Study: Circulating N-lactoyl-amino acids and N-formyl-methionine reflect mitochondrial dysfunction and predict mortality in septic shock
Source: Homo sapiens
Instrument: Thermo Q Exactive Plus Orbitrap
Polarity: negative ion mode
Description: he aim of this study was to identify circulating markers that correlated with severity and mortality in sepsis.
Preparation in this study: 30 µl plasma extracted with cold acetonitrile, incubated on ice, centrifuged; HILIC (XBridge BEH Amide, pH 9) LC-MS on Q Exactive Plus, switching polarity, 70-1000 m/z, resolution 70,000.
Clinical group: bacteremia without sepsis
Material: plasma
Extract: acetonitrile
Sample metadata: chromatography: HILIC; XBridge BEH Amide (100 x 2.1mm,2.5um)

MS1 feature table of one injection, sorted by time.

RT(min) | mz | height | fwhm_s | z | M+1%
3.74 | 91.031 | 3.9e4 | 9 | - | -
3.74 | 143.046 | 3.9e4 | 9 | - | -
3.74 | 192.067 | 3.8e4 | 10 | - | -
3.74 | 199.098 | 3.7e4 | 12 | - | -
3.74 | 112.004 | 3.5e4 | 16 | - | -
3.74 | 839.004 | 3.4e4 | 12 | - | -
3.74 | 185.118 | 3.4e4 | 19 | - | -
3.74 | 152.035 | 3.3e4 | 14 | - | -
3.76 | 115.040 | 6.1e5 | 9 | - | -
3.76 | 525.271 | 4.5e5 | 5 | 1 | 35
3.76 | 74.025 | 4.0e5 | 17 | - | -
3.76 | 111.045 | 2.1e5 | 5 | - | -
3.76 | 328.998 | 1.6e5 | 7 | - | -
3.76 | 145.014 | 1.5e5 | 22 | - | -
3.76 | 249.061 | 1.4e5 | 6 | - | -
3.76 | 284.991 | 1.4e5 | 6 | - | -
3.76 | 92.975 | 1.1e5 | 30 | - | -
3.76 | 122.025 | 9.6e4 | 32 | - | -
3.76 | 137.024 | 8.9e4 | 17 | - | -
3.76 | 395.128 | 8.5e4 | 11 | - | -
3.76 | 288.010 | 8.1e4 | 6 | - | -
3.76 | 171.103 | 7.7e4 | 39 | - | -
3.76 | 328.002 | 7.4e4 | 9 | - | -
3.76 | 172.098 | 6.9e4 | 9 | - | -
3.76 | 305.055 | 6.8e4 | 6 | - | -
3.76 | 190.018 | 5.7e4 | 5 | - | -
3.76 | 241.217 | 5.4e4 | 20 | - | -
3.76 | 158.046 | 5.3e4 | 16 | - | -
3.76 | 781.813 | 4.8e4 | 6 | - | -
3.76 | 140.035 | 4.3e4 | 14 | - | -
3.76 | 316.660 | 4.1e4 | 6 | - | -
3.76 | 99.045 | 4.1e4 | 11 | - | -
3.76 | 187.061 | 4.0e4 | 17 | - | -
3.76 | 169.087 | 3.9e4 | 24 | - | -
3.76 | 220.887 | 3.8e4 | 22 | - | -
3.76 | 140.046 | 3.3e4 | 19 | - | -
3.76 | 102.038 | 3.1e4 | 29 | - | -
3.76 | 144.992 | 2.9e4 | 9 | - | -
3.78 | 500.279 | 4.5e5 | 10 | 1 | 33
3.78 | 100.004 | 1.9e5 | 10 | - | -
3.78 | 278.938 | 9.5e4 | 11 | - | -
3.78 | 157.087 | 9.3e4 | 35 | - | -
3.78 | 406.976 | 9.1e4 | 6 | - | -
3.78 | 243.160 | 9.1e4 | 9 | - | -
3.78 | 128.047 | 6.4e4 | 7 | - | -
3.78 | 434.893 | 6.3e4 | 13 | - | -
3.78 | 150.056 | 5.8e4 | 16 | - | -
3.78 | 93.035 | 5.7e4 | 7 | - | -
3.78 | 124.040 | 5.4e4 | 27 | - | -
3.78 | 230.023 | 5.3e4 | 11 | - | -
3.78 | 359.152 | 4.8e4 | 7 | - | -
3.78 | 94.972 | 4.7e4 | 21 | - | -
3.78 | 302.928 | 4.6e4 | 28 | - | -
3.78 | 277.942 | 4.0e4 | 12 | - | -
3.78 | 136.040 | 3.6e4 | 32 | - | -
3.78 | 97.030 | 3.4e4 | 21 | - | -
3.78 | 100.041 | 3.1e4 | 15 | - | -
3.80 | 325.166 | 1.4e5 | 6 | - | -
3.80 | 216.981 | 1.2e5 | 7 | - | -
3.80 | 232.976 | 1.2e5 | 5 | - | -
3.80 | 233.084 | 1.1e5 | 7 | - | -
3.80 | 289.189 | 1.0e5 | 7 | - | -
3.80 | 143.131 | 9.0e4 | 6 | - | -
3.80 | 187.121 | 8.3e4 | 6 | - | -
3.80 | 236.103 | 7.8e4 | 7 | - | -
3.80 | 313.908 | 7.7e4 | 9 | - | -
3.80 | 248.064 | 7.3e4 | 20 | - | -
3.80 | 380.906 | 7.2e4 | 10 | - | -
3.80 | 356.915 | 6.6e4 | 15 | - | -
3.80 | 242.961 | 5.8e4 | 21 | - | -
3.80 | 136.052 | 5.2e4 | 18 | - | -
3.80 | 141.031 | 4.3e4 | 36 | - | -
3.80 | 253.145 | 4.1e4 | 11 | - | -
3.80 | 137.987 | 3.0e4 | 6 | - | -
3.82 | 224.028 | 2.5e5 | 9 | - | -
3.82 | 158.939 | 1.7e5 | 10 | - | -
3.82 | 647.319 | 1.4e5 | 5 | - | -
3.82 | 110.025 | 9.7e4 | 34 | - | -
3.82 | 125.900 | 9.4e4 | 12 | - | -
3.82 | 327.162 | 8.1e4 | 7 | - | -
3.82 | 114.935 | 6.2e4 | 11 | - | -
3.82 | 177.041 | 5.9e4 | 13 | - | -
3.82 | 300.968 | 5.8e4 | 11 | - | -
3.82 | 336.899 | 5.3e4 | 6 | - | -
3.82 | 227.022 | 3.7e4 | 6 | - | -
3.84 | 208.935 | 6.2e5 | 13 | - | -
3.84 | 100.023 | 4.0e5 | 6 | - | -
3.84 | 210.932 | 2.8e5 | 18 | - | -
3.84 | 144.012 | 2.2e5 | 5 | - | -
3.84 | 242.044 | 1.5e5 | 10 | - | -
3.84 | 262.039 | 9.0e4 | 6 | - | -
3.84 | 144.103 | 4.7e4 | 10 | - | -
3.84 | 128.892 | 4.4e4 | 7 | - | -
3.84 | 130.889 | 4.2e4 | 7 | - | -
3.86 | 135.895 | 6.5e5 | 9 | - | -
3.86 | 160.936 | 6.5e5 | 5 | - | -
3.86 | 132.900 | 2.9e5 | 9 | - | -
3.86 | 254.939 | 2.8e5 | 12 | - | -
3.86 | 238.913 | 2.3e5 | 5 | - | -
3.86 | 137.892 | 2.1e5 | 9 | - | -
